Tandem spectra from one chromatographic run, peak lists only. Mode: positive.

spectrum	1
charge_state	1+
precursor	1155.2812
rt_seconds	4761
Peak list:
* 1137.4137 (100)
* 1138.3805 (53)
* 1095.1892 (41)
* 889.8544 (32)
* 552.5961 (28)
* 579.0240 (26)
* 1117.0402 (26)
* 835.7303 (23)
* 731.9523 (19)
* 789.6951 (18)
* 1119.7587 (17)
* 983.2233 (16)
* 370.4458 (16)
* 978.7306 (16)

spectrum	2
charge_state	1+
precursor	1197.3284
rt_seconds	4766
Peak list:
* 1179.1869 (100)
* 1137.1743 (90)
* 544.9034 (80)
* 1180.1450 (74)
* 1135.0806 (70)
* 1070.7013 (68)
* 1029.1128 (64)
* 610.7594 (61)
* 1138.0741 (61)
* 1189.0865 (61)
* 341.2879 (60)
* 849.9620 (58)
* 562.7664 (53)
* 1147.5302 (53)

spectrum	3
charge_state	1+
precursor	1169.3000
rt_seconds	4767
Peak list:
* 1151.4371 (100)
* 1109.2139 (32)
* 1152.4329 (24)
* 1160.6400 (23)
* 1113.1748 (19)
* 1083.0872 (16)
* 1082.2166 (15)
* 1155.7247 (14)
* 1095.4027 (13)
* 1033.9781 (11)
* 1134.3928 (11)
* 1110.4054 (11)
* 679.6709 (11)
* 402.6840 (10)

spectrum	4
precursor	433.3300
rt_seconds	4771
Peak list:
* 320.9897 (100)
* 415.3393 (88)
* 323.0311 (83)
* 289.1020 (49)
* 275.2895 (45)
* 416.2940 (36)
* 373.3406 (35)
* 127.1227 (30)
* 141.1081 (25)
* 307.3289 (19)
* 293.3179 (14)
* 345.2627 (11)
* 211.1064 (10)
* 398.4043 (10)

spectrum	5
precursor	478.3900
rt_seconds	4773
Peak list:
* 419.8529 (100)
* 322.9150 (32)
* 360.8390 (29)
* 418.8558 (17)
* 304.9045 (11)
* 437.8642 (6)

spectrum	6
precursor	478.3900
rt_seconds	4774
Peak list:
* 460.3243 (100)
* 461.3379 (49)
* 419.0933 (43)
* 418.0830 (34)
* 361.0222 (23)
* 420.0475 (21)
* 421.0318 (14)
* 394.3093 (14)
* 433.4573 (13)
* 404.3112 (13)
* 337.3989 (11)
* 360.0905 (9)
* 393.2901 (9)
* 432.4388 (9)

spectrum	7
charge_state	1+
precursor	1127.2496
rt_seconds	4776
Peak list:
* 1110.1749 (100)
* 1109.2239 (87)
* 1067.3099 (76)
* 1082.0990 (42)
* 1091.2429 (38)
* 1067.9902 (27)
* 1096.9237 (26)
* 1095.6349 (20)
* 882.1045 (20)
* 1054.1294 (18)
* 845.1970 (17)
* 1013.2274 (16)
* 607.5962 (16)
* 525.1876 (15)

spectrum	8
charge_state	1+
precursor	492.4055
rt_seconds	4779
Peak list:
* 447.3049 (100)
* 474.3991 (77)
* 432.2613 (38)
* 475.3929 (32)
* 434.3666 (21)
* 433.1951 (17)
* 449.3154 (8)
* 404.3775 (8)
* 405.1281 (7)
* 484.1093 (7)
* 357.2638 (7)
* 450.4039 (6)
* 456.4250 (6)
* 345.1926 (5)

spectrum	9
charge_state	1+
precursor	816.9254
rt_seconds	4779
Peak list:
* 816.9272 (100)
* 816.6118 (1)
* 816.5390 (1)
* 816.6818 (1)
* 816.4708 (1)
* 817.3206 (1)
* 817.2481 (1)
* 817.3842 (1)
* 817.1738 (1)

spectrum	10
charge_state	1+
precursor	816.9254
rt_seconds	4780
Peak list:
* 184.0877 (100)
* 799.9049 (70)
* 800.8624 (51)

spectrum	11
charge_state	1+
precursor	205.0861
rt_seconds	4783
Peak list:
* 149.1325 (100)
* 121.1016 (83)
* 135.1161 (55)
* 159.1172 (47)
* 169.8776 (43)
* 182.1306 (36)

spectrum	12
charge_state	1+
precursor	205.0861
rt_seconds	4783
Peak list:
* 149.0647 (100)
* 187.1488 (32)
* 130.1711 (16)
* 149.8362 (15)
* 164.1342 (12)
* 147.0456 (9)
* 145.0914 (8)
* 69.0972 (5)

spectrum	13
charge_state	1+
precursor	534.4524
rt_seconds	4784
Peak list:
* 474.8728 (100)
* 415.8611 (45)
* 492.8816 (45)
* 347.9229 (18)
* 288.9090 (17)
* 433.8701 (16)
* 475.8741 (15)
* 493.8808 (14)
* 300.9084 (12)
* 296.3309 (11)
* 322.9145 (11)
* 306.9221 (10)
* 320.9209 (9)
* 360.8401 (9)

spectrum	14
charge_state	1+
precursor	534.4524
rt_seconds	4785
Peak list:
* 516.5297 (100)
* 474.1179 (65)
* 474.9866 (56)
* 517.4199 (51)
* 415.8766 (37)
* 476.2001 (27)
* 296.3429 (20)
* 490.5581 (18)
* 492.3897 (16)
* 416.9708 (14)
* 433.9982 (14)
* 493.1692 (14)
* 499.4825 (14)
* 489.7615 (12)

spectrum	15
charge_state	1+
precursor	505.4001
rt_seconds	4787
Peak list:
* 487.4315 (100)
* 445.1850 (38)
* 488.3182 (30)
* 447.2436 (23)
* 417.1898 (19)
* 283.1382 (17)
* 463.2900 (14)
* 497.2844 (13)
* 431.2650 (13)
* 420.0628 (12)
* 462.1021 (12)
* 486.7875 (11)
* 446.2341 (11)
* 421.3024 (10)

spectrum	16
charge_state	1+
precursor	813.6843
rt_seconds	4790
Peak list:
* 184.0236 (100)
* 795.7371 (34)
* 726.7067 (9)
* 753.5737 (8)
* 754.6931 (7)
* 207.9758 (7)
* 606.7170 (6)
* 628.6142 (5)

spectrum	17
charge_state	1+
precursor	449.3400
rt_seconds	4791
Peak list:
* 431.4608 (100)
* 290.1949 (85)
* 291.2351 (57)
* 389.3105 (36)
* 85.0665 (34)
* 432.2863 (32)
* 142.1699 (31)
* 141.1654 (29)
* 289.1859 (22)
* 391.3483 (21)
* 308.2020 (20)
* 405.3180 (18)
* 390.2789 (16)
* 406.2506 (16)

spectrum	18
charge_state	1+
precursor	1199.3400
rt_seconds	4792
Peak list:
* 1181.3951 (100)
* 1182.4398 (59)
* 1114.6317 (31)
* 836.7009 (28)
* 865.0242 (25)
* 1016.9445 (25)
* 868.1289 (24)
* 1153.2531 (23)
* 1139.2657 (22)
* 1142.1193 (20)
* 1111.2261 (17)
* 1156.2815 (17)
* 1140.0575 (16)
* 932.9235 (15)

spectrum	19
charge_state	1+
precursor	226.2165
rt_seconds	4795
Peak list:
* 167.1587 (100)
* 166.1311 (72)
* 208.1260 (37)
* 141.1034 (19)
* 184.1324 (17)
* 209.1710 (16)
* 169.1280 (8)
* 180.0958 (5)
* 123.1410 (4)

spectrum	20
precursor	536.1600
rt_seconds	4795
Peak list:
* 299.0622 (100)
* 476.8710 (79)
* 415.0372 (50)
* 281.0516 (48)
* 149.0451 (36)
* 417.8578 (34)
* 167.0557 (15)
* 359.0292 (15)
* 320.9198 (14)
* 344.9770 (11)
* 503.1075 (9)
* 451.8636 (9)
* 223.0639 (8)
* 434.8614 (7)

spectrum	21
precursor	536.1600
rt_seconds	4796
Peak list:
* 519.1282 (100)
* 503.1597 (41)
* 281.0524 (20)
* 519.7358 (6)
* 476.9835 (5)
* 476.0699 (5)

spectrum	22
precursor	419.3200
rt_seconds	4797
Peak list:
* 360.8392 (100)
* 149.0235 (17)
* 117.0701 (13)
* 378.8498 (5)

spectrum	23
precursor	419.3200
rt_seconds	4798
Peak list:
* 275.1609 (100)
* 127.0677 (46)
* 401.2945 (37)
* 293.2134 (33)
* 359.1241 (29)
* 297.3369 (26)
* 149.0371 (19)
* 402.2881 (15)
* 361.1745 (15)
* 221.1780 (14)
* 289.2057 (7)
* 345.2298 (7)
* 273.8596 (6)
* 362.0415 (6)

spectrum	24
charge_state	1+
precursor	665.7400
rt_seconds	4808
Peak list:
* 665.7372 (100)
* 352.3940 (13)
* 353.3971 (6)
* 646.7230 (6)
* 647.7267 (5)
* 356.3887 (2)
* 357.3923 (1)

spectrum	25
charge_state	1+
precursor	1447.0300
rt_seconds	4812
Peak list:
* 872.6311 (100)
* 871.6288 (94)
* 853.5693 (87)
* 854.5951 (56)
* 1429.6896 (38)
* 1428.7350 (34)
* 1388.4854 (25)
* 873.5840 (23)
* 1402.1161 (19)
* 844.6757 (18)
* 575.5822 (18)
* 899.6077 (17)
* 969.2365 (14)
* 1288.9974 (13)

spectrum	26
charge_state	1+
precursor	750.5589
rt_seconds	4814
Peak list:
* 707.5767 (100)
* 732.7054 (34)
* 626.5982 (22)
* 390.2853 (20)
* 627.6339 (11)
* 412.2955 (11)
* 690.6562 (10)
* 361.3071 (9)
* 663.6224 (9)
* 652.7131 (8)
* 387.0789 (7)
* 609.6058 (7)
* 733.8708 (6)
* 364.2679 (5)

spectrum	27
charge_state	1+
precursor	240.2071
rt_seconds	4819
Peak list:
* 181.1935 (100)
* 100.1066 (35)
* 222.1462 (13)
* 223.2415 (7)
* 141.1100 (6)
* 180.1268 (5)
* 198.1225 (5)
* 164.1211 (5)

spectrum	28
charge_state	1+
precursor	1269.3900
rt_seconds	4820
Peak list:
* 1252.5468 (100)
* 1251.5640 (59)
* 1234.7767 (26)
* 1209.0856 (25)
* 680.6068 (14)
* 1212.2207 (14)
* 896.0094 (14)
* 708.8226 (12)
* 1099.7170 (12)
* 1107.5508 (11)
* 1216.6018 (11)
* 557.5025 (11)
* 1237.1906 (11)
* 1054.9648 (10)

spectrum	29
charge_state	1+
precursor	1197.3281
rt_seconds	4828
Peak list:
* 1179.6439 (100)
* 1161.2134 (25)
* 1049.0778 (18)
* 940.7031 (17)
* 1154.2482 (15)
* 937.5981 (15)
* 1129.6636 (15)
* 683.9370 (15)
* 499.3998 (14)
* 1167.5663 (13)
* 594.7782 (12)
* 965.7377 (11)
* 599.2775 (11)
* 1177.0887 (10)

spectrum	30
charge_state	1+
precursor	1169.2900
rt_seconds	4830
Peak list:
* 1169.2993 (100)
* 1151.3182 (16)
* 1152.2263 (13)
* 835.8300 (13)
* 1121.4161 (11)
* 1042.3151 (9)
* 835.0822 (8)
* 1110.1448 (8)
* 1123.2520 (7)
* 1057.8804 (7)
* 1109.4166 (6)
* 711.8818 (6)
* 1138.0444 (6)
* 1099.2321 (5)

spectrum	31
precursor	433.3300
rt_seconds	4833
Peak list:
* 320.9418 (100)
* 322.9518 (96)
* 415.3097 (72)
* 289.1474 (56)
* 416.2724 (41)
* 275.1052 (39)
* 127.1323 (34)
* 141.1751 (34)
* 293.1886 (21)
* 373.2779 (20)
* 375.2719 (17)
* 321.8935 (15)
* 319.0115 (14)
* 307.1948 (12)

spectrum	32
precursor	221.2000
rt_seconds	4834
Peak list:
* 203.0995 (100)
* 179.1129 (16)
* 204.1003 (14)
* 118.1442 (13)
* 175.2083 (12)
* 165.1861 (10)
* 143.1181 (7)
* 176.1980 (6)
* 185.1989 (5)
* 164.0176 (4)
* 150.0608 (4)
* 118.9676 (4)

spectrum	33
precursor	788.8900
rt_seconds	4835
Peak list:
* 788.8962 (100)
* 184.0737 (21)

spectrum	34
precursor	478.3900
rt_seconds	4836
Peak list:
* 419.8531 (100)
* 360.8391 (31)
* 322.9152 (30)
* 418.8566 (16)
* 304.9037 (10)

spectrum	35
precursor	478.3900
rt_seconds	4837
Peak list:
* 460.4172 (100)
* 461.3187 (65)
* 418.1500 (55)
* 419.0785 (48)
* 420.1569 (35)
* 459.6757 (28)
* 433.3848 (23)
* 436.3228 (20)
* 421.2773 (19)
* 337.3452 (15)
* 469.4582 (13)
* 442.3852 (13)
* 391.3223 (12)
* 435.2844 (12)

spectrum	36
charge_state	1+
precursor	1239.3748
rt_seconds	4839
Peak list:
* 1222.5210 (100)
* 891.9113 (58)
* 1151.9972 (49)
* 927.0082 (43)
* 1197.6440 (39)
* 647.3374 (39)
* 477.7090 (37)
* 650.5620 (36)
* 1129.2754 (33)
* 1166.3981 (31)
* 1193.3804 (31)
* 590.9219 (30)
* 637.5725 (28)
* 796.4495 (27)

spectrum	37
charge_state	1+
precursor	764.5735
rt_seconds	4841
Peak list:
* 746.8484 (100)
* 623.6064 (60)
* 721.5927 (54)
* 704.5759 (40)
* 705.6409 (38)
* 640.7092 (35)
* 746.0259 (34)
* 747.7716 (29)
* 706.7324 (27)
* 184.0827 (23)
* 605.6315 (21)
* 579.5643 (20)
* 679.7076 (19)
* 625.6177 (16)

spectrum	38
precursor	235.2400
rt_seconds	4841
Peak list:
* 118.1228 (100)
* 193.0205 (14)
* 207.0804 (4)

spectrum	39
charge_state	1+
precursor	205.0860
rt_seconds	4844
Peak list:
* 135.1175 (100)
* 187.1105 (69)
* 177.8665 (51)

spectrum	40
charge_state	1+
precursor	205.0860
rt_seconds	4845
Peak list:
* 149.0642 (100)
* 187.1508 (33)
* 163.1885 (25)
* 188.2265 (10)
* 186.1494 (8)
* 144.9523 (8)
* 144.1077 (7)
* 110.9653 (6)
* 106.9533 (6)
* 163.9595 (5)
* 177.1828 (4)

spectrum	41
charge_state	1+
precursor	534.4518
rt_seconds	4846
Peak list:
* 474.8730 (100)
* 492.8813 (55)
* 415.8601 (38)
* 475.8729 (24)
* 433.8694 (21)
* 288.9097 (20)
* 322.9151 (19)
* 347.9224 (17)
* 493.8854 (16)
* 296.3306 (16)
* 306.9222 (14)
* 300.9121 (11)
* 416.8629 (9)
* 304.9040 (9)

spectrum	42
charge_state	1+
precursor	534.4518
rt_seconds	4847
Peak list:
* 516.5015 (100)
* 474.0377 (72)
* 415.8562 (59)
* 474.9974 (58)
* 517.3793 (58)
* 476.1111 (31)
* 490.7492 (22)
* 296.3245 (19)
* 449.2409 (18)
* 499.4399 (15)
* 477.1717 (12)
* 433.3753 (12)
* 515.8427 (12)
* 434.0117 (11)

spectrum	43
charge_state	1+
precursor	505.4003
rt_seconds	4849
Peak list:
* 487.4502 (100)
* 445.2893 (43)
* 488.3340 (22)
* 447.2183 (15)
* 475.3802 (13)
* 283.0919 (12)
* 417.1857 (12)
* 496.9835 (11)
* 461.3950 (11)
* 446.1323 (11)
* 463.3550 (11)
* 281.1251 (11)
* 420.2977 (10)
* 469.3700 (10)

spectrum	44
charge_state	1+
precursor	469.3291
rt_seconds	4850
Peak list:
* 451.4134 (100)
* 329.2236 (51)
* 409.3002 (49)
* 452.5216 (43)
* 411.3523 (34)
* 450.5126 (29)
* 410.2122 (24)
* 425.3072 (21)
* 366.4092 (11)
* 351.3832 (10)
* 393.3336 (10)
* 406.4387 (10)
* 385.4036 (10)
* 433.3182 (9)

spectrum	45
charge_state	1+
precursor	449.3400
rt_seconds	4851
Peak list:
* 431.4642 (100)
* 290.3519 (42)
* 291.2726 (29)
* 389.2338 (26)
* 142.1695 (22)
* 432.4967 (21)
* 391.3490 (17)
* 308.3017 (15)
* 405.2386 (14)
* 309.3532 (12)
* 99.1249 (12)
* 408.2454 (10)
* 413.3749 (10)
* 281.2327 (9)

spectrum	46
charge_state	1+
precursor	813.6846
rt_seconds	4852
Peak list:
* 184.1041 (100)
* 795.8108 (47)
* 726.6774 (11)
* 754.8048 (10)
* 606.7061 (9)
* 207.9985 (6)
* 753.8462 (5)
* 728.7815 (5)
* 715.7258 (4)

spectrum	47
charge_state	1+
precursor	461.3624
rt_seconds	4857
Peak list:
* 303.1173 (100)
* 289.2017 (92)
* 443.3318 (71)
* 141.1167 (58)
* 307.2382 (39)
* 401.0922 (37)
* 321.3566 (35)
* 154.9991 (32)
* 444.3952 (27)
* 403.2729 (18)
* 419.3098 (11)
* 417.2849 (11)
* 329.2651 (9)
* 402.2839 (9)

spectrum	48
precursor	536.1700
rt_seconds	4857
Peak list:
* 299.0619 (100)
* 476.8706 (91)
* 415.0367 (51)
* 281.0513 (48)
* 417.8571 (45)
* 149.0450 (37)
* 320.9196 (17)
* 359.0289 (17)
* 167.0556 (14)
* 344.9771 (13)
* 451.8629 (12)
* 223.0639 (10)
* 358.8438 (10)
* 434.8597 (10)

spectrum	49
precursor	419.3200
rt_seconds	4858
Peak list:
* 360.8391 (100)
* 149.0235 (13)
* 117.0699 (10)
* 378.8483 (5)

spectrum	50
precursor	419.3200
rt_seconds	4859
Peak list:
* 275.1491 (100)
* 293.2048 (45)
* 401.3083 (45)
* 127.0708 (40)
* 297.1758 (29)
* 359.1012 (25)
* 149.0867 (15)
* 85.1192 (15)
* 221.0877 (13)
* 402.3403 (13)
* 361.0272 (12)
* 345.2276 (9)
* 360.2824 (9)
* 117.0941 (8)

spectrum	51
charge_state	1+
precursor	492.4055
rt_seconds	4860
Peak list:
* 447.4118 (100)
* 474.4550 (75)
* 492.4073 (49)
* 432.0955 (44)
* 475.4168 (25)
* 446.7069 (12)
* 434.2827 (12)
* 433.2537 (11)
* 450.2530 (9)
* 483.3673 (8)
* 380.4362 (7)
* 448.4049 (6)
* 392.6570 (6)
* 407.3139 (6)

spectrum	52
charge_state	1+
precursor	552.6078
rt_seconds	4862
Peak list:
* 534.6958 (100)
* 535.7025 (56)
* 296.3699 (37)
* 496.3308 (11)

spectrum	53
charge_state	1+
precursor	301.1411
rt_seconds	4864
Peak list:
* 283.1801 (100)
* 241.1914 (43)
* 257.2426 (25)
* 227.1949 (17)
* 259.2191 (16)
* 255.1450 (14)
* 243.1847 (13)
* 215.0921 (13)
* 258.2606 (12)
* 241.9804 (12)
* 212.1152 (9)
* 198.2222 (9)
* 155.1334 (8)
* 186.2173 (7)

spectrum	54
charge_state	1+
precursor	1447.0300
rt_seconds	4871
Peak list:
* 872.6422 (100)
* 1428.7633 (61)
* 853.4871 (61)
* 871.6315 (49)
* 854.6085 (39)
* 1387.6000 (24)
* 1429.9055 (21)
* 1193.0271 (19)
* 1386.5946 (19)
* 1329.8395 (18)
* 1417.6753 (17)
* 1125.5348 (14)
* 1276.7524 (13)
* 1390.0801 (13)

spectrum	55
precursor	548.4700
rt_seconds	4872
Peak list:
* 133.0852 (100)
* 530.8977 (89)
* 264.2697 (84)
* 433.8710 (82)
* 419.8546 (80)
* 109.1011 (75)
* 474.8764 (73)
* 305.1343 (59)
* 123.1159 (56)
* 309.1342 (56)
* 542.1915 (54)
* 158.0362 (49)
* 531.8745 (49)
* 264.1547 (47)

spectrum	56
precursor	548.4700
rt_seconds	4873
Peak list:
* 530.5544 (100)
* 531.4875 (99)
* 488.1833 (68)
* 475.3662 (57)
* 489.1697 (36)
* 490.2589 (27)
* 415.7880 (19)
* 445.1508 (18)
* 463.2840 (18)
* 505.2233 (15)
* 430.0554 (13)
* 513.0439 (12)
* 504.3358 (11)
* 418.2425 (11)

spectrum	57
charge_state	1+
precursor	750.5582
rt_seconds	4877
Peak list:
* 707.6299 (100)
* 732.5686 (28)
* 390.3445 (17)
* 626.8188 (14)
* 690.4337 (11)
* 652.7440 (9)
* 609.5295 (8)
* 412.3674 (7)
* 706.8745 (6)
* 733.8564 (5)
* 386.7773 (5)
* 361.4408 (5)
* 708.6375 (5)
* 663.6951 (4)

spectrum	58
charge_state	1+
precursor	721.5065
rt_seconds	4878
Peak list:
* 184.0734 (100)
* 185.0771 (11)
* 146.9821 (5)

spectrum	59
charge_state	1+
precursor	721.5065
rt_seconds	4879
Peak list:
* 703.7216 (100)
* 661.5679 (60)
* 704.6752 (33)
* 595.3999 (30)
* 184.0170 (28)
* 597.6338 (23)
* 662.5222 (22)
* 705.5636 (21)
* 663.4324 (18)
* 580.6830 (18)
* 685.6711 (14)
* 636.2508 (13)
* 660.8202 (12)
* 679.6881 (11)

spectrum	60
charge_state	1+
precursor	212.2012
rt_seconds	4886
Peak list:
* 153.1246 (100)
* 152.1131 (98)
* 194.0882 (93)
* 86.0986 (91)
* 195.1385 (63)
* 141.1484 (56)
* 170.0931 (24)
* 114.1145 (22)
* 154.1218 (16)
* 168.0727 (13)
* 126.0504 (10)
* 176.0528 (8)
* 136.1741 (7)
* 155.1673 (7)

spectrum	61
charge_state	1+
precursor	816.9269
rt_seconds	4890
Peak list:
* 816.9269 (100)
* 184.0736 (11)
* 284.3319 (1)
* 185.0774 (1)

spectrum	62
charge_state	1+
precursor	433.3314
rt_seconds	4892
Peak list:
* 98.9843 (100)
* 210.9503 (16)
* 208.9531 (10)

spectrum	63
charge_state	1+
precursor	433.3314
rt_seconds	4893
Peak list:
* 320.9711 (100)
* 323.0504 (66)
* 289.1527 (58)
* 275.1286 (55)
* 415.3739 (47)
* 127.1608 (32)
* 141.1117 (26)
* 416.3169 (24)
* 293.1801 (19)
* 373.2093 (19)
* 307.2606 (15)
* 375.4452 (15)
* 319.1255 (14)
* 210.9966 (14)

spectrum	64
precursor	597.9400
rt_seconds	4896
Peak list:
* 538.0905 (100)
* 580.4559 (97)
* 581.5887 (85)
* 579.5422 (70)
* 540.2850 (31)
* 512.6257 (28)
* 513.4752 (28)
* 539.1859 (27)
* 537.0504 (24)
* 494.4777 (15)
* 562.2798 (15)
* 527.3500 (12)
* 525.5429 (11)
* 481.0497 (11)

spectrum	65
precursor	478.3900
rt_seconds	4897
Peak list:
* 419.8531 (100)
* 322.9153 (36)
* 360.8391 (27)
* 418.8560 (12)
* 304.9041 (11)

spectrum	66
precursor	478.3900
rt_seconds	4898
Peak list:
* 460.4087 (100)
* 461.3982 (64)
* 419.0693 (43)
* 417.9936 (41)
* 420.1065 (30)
* 360.8681 (16)
* 436.3598 (15)
* 337.1268 (14)
* 469.4294 (12)
* 421.7271 (12)
* 443.4167 (12)
* 459.7228 (11)
* 393.2745 (10)
* 462.2383 (10)

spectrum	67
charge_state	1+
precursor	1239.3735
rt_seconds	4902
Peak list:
* 1222.0071 (100)
* 1201.9780 (51)
* 838.2903 (42)
* 1179.2765 (32)
* 1194.0947 (26)
* 1006.7955 (22)
* 1099.2192 (21)
* 955.2883 (21)
* 902.7880 (16)
* 1152.8125 (16)
* 1144.4803 (16)
* 899.2208 (15)
* 823.1921 (14)
* 634.7434 (14)

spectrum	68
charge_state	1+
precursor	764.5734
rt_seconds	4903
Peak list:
* 746.5963 (100)
* 747.6746 (52)
* 640.7467 (43)
* 705.3475 (40)
* 721.7904 (35)
* 706.5446 (32)
* 704.4221 (28)
* 679.3877 (24)
* 729.8086 (21)
* 618.7134 (20)
* 686.5106 (19)
* 579.7632 (18)
* 703.6416 (17)
* 728.6547 (16)

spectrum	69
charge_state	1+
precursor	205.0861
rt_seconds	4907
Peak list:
* 187.1125 (100)
* 135.1171 (84)
* 149.1325 (82)
* 138.9953 (64)
* 177.0876 (60)
* 147.0370 (48)
* 105.8830 (46)

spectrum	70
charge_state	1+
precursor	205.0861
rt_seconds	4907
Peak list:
* 149.1790 (100)
* 187.2423 (47)
* 161.1848 (16)
* 163.1703 (13)
* 188.0898 (10)
* 147.1213 (8)
* 146.1906 (7)
* 121.1337 (7)
* 202.1609 (6)
* 163.9914 (5)

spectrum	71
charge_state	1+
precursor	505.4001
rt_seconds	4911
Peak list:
* 505.4015 (100)
* 487.3768 (91)
* 445.2655 (27)
* 488.2617 (27)
* 446.0276 (19)
* 447.3228 (18)
* 496.9499 (16)
* 283.0878 (12)
* 419.9817 (9)
* 431.2558 (9)
* 463.3910 (9)
* 417.1905 (8)
* 443.2744 (8)
* 364.3529 (8)

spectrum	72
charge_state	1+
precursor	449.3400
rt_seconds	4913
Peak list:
* 431.3634 (100)
* 291.1585 (46)
* 389.3540 (39)
* 290.3382 (36)
* 142.1889 (33)
* 289.3555 (27)
* 391.2784 (26)
* 432.2916 (25)
* 308.3080 (22)
* 141.1640 (19)
* 309.2486 (13)
* 433.1895 (12)
* 99.1063 (10)
* 361.1149 (8)

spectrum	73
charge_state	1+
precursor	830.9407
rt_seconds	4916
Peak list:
* 830.9421 (100)
* 184.0735 (18)
* 185.0775 (1)

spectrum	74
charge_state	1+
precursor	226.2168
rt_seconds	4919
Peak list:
* 167.1732 (100)
* 166.1434 (90)
* 208.2057 (33)
* 86.1184 (24)
* 209.2527 (16)
* 140.9450 (12)
* 184.2102 (11)
* 150.1991 (10)
* 168.1469 (9)
* 226.2190 (7)
* 155.1017 (6)

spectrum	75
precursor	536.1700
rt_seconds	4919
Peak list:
* 299.0619 (100)
* 476.8704 (76)
* 415.0368 (52)
* 281.0512 (46)
* 149.0450 (37)
* 417.8574 (33)
* 359.0287 (16)
* 167.0555 (14)
* 344.9767 (12)
* 320.9193 (12)
* 451.8630 (11)
* 221.0844 (9)
* 223.0638 (9)
* 503.1078 (9)

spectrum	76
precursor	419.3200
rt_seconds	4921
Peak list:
* 360.8391 (100)
* 149.0234 (12)
* 117.0700 (12)
* 378.8492 (4)

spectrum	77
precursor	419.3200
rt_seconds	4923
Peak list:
* 275.0838 (100)
* 127.0557 (44)
* 401.2806 (36)
* 293.1501 (36)
* 359.1681 (24)
* 297.1365 (21)
* 149.0412 (15)
* 402.2732 (14)
* 361.0725 (12)
* 221.1250 (12)
* 377.2178 (9)
* 363.3017 (7)
* 261.1814 (7)
* 345.1726 (7)

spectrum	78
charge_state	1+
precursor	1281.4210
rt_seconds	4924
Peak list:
* 1265.3756 (100)
* 1184.9813 (63)
* 1222.4796 (60)
* 1029.9260 (58)
* 1225.5496 (55)
* 783.1261 (49)
* 1224.2480 (48)
* 1248.4969 (43)
* 1229.6472 (39)
* 981.9813 (39)
* 1099.1737 (35)
* 1070.3363 (34)
* 1134.0732 (33)
* 679.6780 (30)

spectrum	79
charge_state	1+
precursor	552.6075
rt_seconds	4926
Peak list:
* 534.7117 (100)
* 535.7061 (67)
* 296.3595 (48)
* 496.3654 (11)

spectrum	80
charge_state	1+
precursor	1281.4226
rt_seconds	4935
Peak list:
* 1263.4613 (100)
* 1264.3229 (81)
* 1196.3917 (41)
* 681.9990 (39)
* 1114.0380 (37)
* 1067.1041 (37)
* 1245.1466 (35)
* 694.5486 (33)
* 1200.1589 (31)
* 988.9156 (29)
* 851.8359 (27)
* 609.2931 (26)
* 650.5860 (26)
* 1157.5806 (25)

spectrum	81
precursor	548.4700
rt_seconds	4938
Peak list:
* 531.5306 (100)
* 530.5998 (97)
* 475.4418 (43)
* 488.4050 (33)
* 489.2589 (31)
* 461.3757 (17)
* 513.4672 (17)
* 532.3068 (16)
* 490.4826 (15)
* 464.3241 (13)
* 506.8652 (11)
* 518.5742 (10)
* 418.3607 (9)
* 505.6670 (9)

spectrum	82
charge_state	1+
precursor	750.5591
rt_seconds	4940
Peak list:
* 707.5371 (100)
* 732.7600 (23)
* 390.3452 (22)
* 626.7157 (14)
* 733.7463 (9)
* 412.3016 (9)
* 609.6583 (9)
* 386.8141 (8)
* 690.2615 (8)
* 691.0896 (7)
* 627.6860 (6)
* 665.3369 (5)
* 708.4946 (5)
* 723.3755 (5)

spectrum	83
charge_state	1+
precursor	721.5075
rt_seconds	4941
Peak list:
* 184.0736 (100)
* 185.0775 (11)
* 146.9817 (5)
* 595.3392 (5)
* 469.1956 (4)

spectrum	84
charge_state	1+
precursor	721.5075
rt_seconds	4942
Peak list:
* 703.7378 (100)
* 661.2046 (93)
* 595.4216 (70)
* 704.7054 (64)
* 184.0356 (61)
* 597.5406 (51)
* 661.9611 (47)
* 702.6018 (26)
* 679.6720 (24)
* 580.6800 (22)
* 638.3895 (21)
* 619.1401 (18)
* 598.3520 (18)
* 538.6917 (17)

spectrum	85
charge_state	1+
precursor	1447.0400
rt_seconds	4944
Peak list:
* 872.6295 (100)
* 854.6414 (59)
* 871.7208 (57)
* 853.8862 (38)
* 1429.4929 (29)
* 1428.5956 (22)
* 1391.4069 (14)
* 1414.8970 (13)
* 1387.8182 (13)
* 547.7560 (13)
* 1374.0029 (12)
* 873.7340 (12)
* 836.9457 (11)
* 1192.9128 (11)

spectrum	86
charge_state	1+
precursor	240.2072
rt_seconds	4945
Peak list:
* 181.1683 (100)
* 100.1004 (39)
* 222.1817 (10)
* 180.1827 (9)
* 141.1115 (8)
* 223.1429 (6)
* 164.2133 (6)
* 198.1340 (4)
* 182.0465 (4)

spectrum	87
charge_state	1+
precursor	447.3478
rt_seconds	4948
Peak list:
* 289.1290 (100)
* 141.0959 (71)
* 307.2429 (37)
* 99.0864 (17)
* 85.1138 (15)
* 287.9982 (6)
* 149.0637 (5)
* 431.1401 (4)

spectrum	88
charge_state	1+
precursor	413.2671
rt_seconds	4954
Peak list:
* 301.1173 (100)
* 395.3056 (35)
* 353.2111 (24)
* 313.3002 (11)
* 302.1615 (10)
* 354.2101 (8)
* 269.2117 (8)
* 325.2727 (8)
* 396.3543 (7)
* 255.2448 (6)
* 368.9136 (6)
* 355.2171 (5)
* 352.1479 (4)
* 377.3705 (4)

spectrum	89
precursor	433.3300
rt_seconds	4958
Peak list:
* 98.9845 (100)
* 210.9505 (16)
* 208.9534 (11)

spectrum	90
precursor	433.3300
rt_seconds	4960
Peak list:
* 320.9686 (100)
* 289.1153 (58)
* 322.9701 (53)
* 275.1243 (50)
* 415.3472 (46)
* 141.0958 (29)
* 373.2849 (26)
* 127.1085 (19)
* 416.3191 (18)
* 319.0355 (13)
* 345.1130 (11)
* 322.0196 (9)
* 375.2494 (9)
* 210.9403 (9)

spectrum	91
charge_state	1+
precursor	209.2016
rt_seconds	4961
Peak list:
* 191.0707 (100)
* 149.0136 (72)
* 167.1024 (32)
* 182.1631 (8)
* 190.1778 (7)
* 181.2171 (6)
* 163.1729 (5)
* 166.1393 (5)

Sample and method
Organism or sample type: Homo sapiens
Instrument: LTQ Orbitrap Velos
Preparation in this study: MPLEx chloroform/methanol extraction of cells; lipid (organic) phase dried and analysed by reversed-phase LC-MS/MS on LTQ Orbitrap Velos, positive mode, HSS T3 column.
Extract: MPLEx chloroform/methanol, lipid phase
Time: 36 h
Material: primary human airway epithelial cells
Treatment: mock infection
Method: lipidomics, positive mode, LC-MS/MS, LTQ Orbitrap Velos
Data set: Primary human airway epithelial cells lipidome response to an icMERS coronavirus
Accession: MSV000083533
